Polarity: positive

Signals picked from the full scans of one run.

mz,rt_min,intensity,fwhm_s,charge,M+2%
125.071,0.30,3.9e5,6,-,-
104.071,0.46,2.0e5,11,-,-
125.071,0.48,4.3e5,20,-,-
124.087,0.59,5.0e5,9,-,-
125.071,0.84,4.4e5,14,-,-
182.190,1.16,9.1e4,65,-,-
887.563,1.44,5.1e5,11,1,28
812.543,1.44,4.6e5,11,1,-
814.559,1.44,3.9e5,9,1,-
840.572,1.44,3.8e5,12,1,-
577.519,1.44,2.7e5,17,1,-
87.622,1.44,2.3e5,11,-,-
625.518,1.44,2.1e5,14,1,-
776.551,1.44,2.0e5,21,1,-
943.419,1.44,1.9e5,15,1,-
885.546,1.44,1.8e5,18,1,-
629.548,1.44,1.8e5,18,1,-
884.542,1.44,1.7e5,9,-,-
930.608,1.44,1.5e5,6,-,-
816.576,1.44,1.5e5,15,-,-
864.575,1.44,1.5e5,30,1,-
339.289,1.44,1.4e5,15,-,-
932.620,1.44,9.6e4,9,-,-
862.556,1.44,7.0e4,6,-,-
788.542,1.46,5.0e5,14,1,-
762.528,1.46,4.7e5,17,1,-
886.401,1.46,3.5e5,11,1,-
351.243,1.46,3.3e5,17,-,-
748.523,1.46,2.9e5,15,1,-
538.520,1.46,2.6e5,21,1,-
603.535,1.46,2.3e5,8,-,-
605.550,1.46,2.3e5,11,-,-
84.395,1.46,2.1e5,15,-,-
87.734,1.46,1.8e5,11,-,-
702.539,1.46,1.7e5,17,-,-
92.508,1.46,1.4e5,6,-,-
100.509,1.46,7.6e4,8,-,-
87.175,1.49,4.0e5,6,-,-
822.599,1.49,3.7e5,15,1,-
880.587,1.49,3.7e5,17,1,-
824.650,1.49,3.5e5,18,-,-
663.454,1.49,3.1e5,12,1,-
882.601,1.49,3.0e5,12,-,-
628.194,1.49,1.9e5,12,1,-
654.331,1.49,1.9e5,11,-,-
878.569,1.49,1.8e5,14,-,-
89.840,1.49,1.8e5,18,-,-
85.398,1.49,1.7e5,6,-,-
85.394,1.49,1.6e5,21,-,-
520.509,1.49,1.5e5,20,-,-
84.506,1.49,1.3e5,20,-,-
690.508,1.49,1.2e5,20,-,-
722.510,1.49,1.2e5,26,-,-
886.628,1.49,1.1e5,11,-,-
674.286,1.49,1.1e5,17,-,-
764.558,1.49,1.0e5,27,-,-
90.176,1.49,9.1e4,8,-,-
848.613,1.49,8.9e4,11,-,-
927.425,1.49,8.6e4,11,-,-
85.505,1.49,7.3e4,30,-,-
648.628,1.49,7.2e4,6,-,-
93.180,1.49,6.4e4,15,-,-
84.507,1.51,4.6e5,11,-,-
740.522,1.51,4.5e5,23,-,-
441.788,1.51,4.2e5,12,2,-
778.573,1.51,3.7e5,29,1,-
87.397,1.51,3.6e5,11,-,-
780.588,1.51,3.6e5,21,-,-
693.560,1.51,3.5e5,20,-,-
818.604,1.51,3.3e5,23,1,-
680.479,1.51,3.0e5,21,1,-
730.572,1.51,2.9e5,14,-,-
554.177,1.51,2.6e5,8,-,-
81.392,1.51,2.3e5,29,-,-
884.613,1.51,2.2e5,18,-,-
294.861,1.51,2.2e5,18,-,-
84.618,1.51,2.1e5,30,-,-
184.069,1.51,2.1e5,30,-,-
87.509,1.51,2.0e5,20,-,-
92.732,1.51,1.9e5,17,-,-
783.603,1.51,1.6e5,18,-,-
86.950,1.51,1.3e5,21,-,-
888.646,1.51,1.3e5,12,-,-
463.130,1.51,1.2e5,15,-,-
846.597,1.51,1.2e5,12,-,-
844.650,1.51,1.2e5,11,-,-
852.554,1.51,1.1e5,26,-,-
480.157,1.51,1.1e5,12,-,-
892.677,1.51,1.1e5,26,-,-
85.842,1.51,1.1e5,27,-,-
92.844,1.51,1.0e5,23,-,-
90.064,1.51,1.0e5,26,-,-
863.564,1.51,1.0e5,14,-,-
870.692,1.51,1.0e5,44,-,-
798.561,1.51,9.9e4,17,-,-
87.846,1.51,9.5e4,20,-,-
81.504,1.51,9.4e4,30,-,-
82.954,1.51,8.9e4,8,-,-
190.144,1.51,8.5e4,24,-,-
85.170,1.51,8.2e4,12,-,-
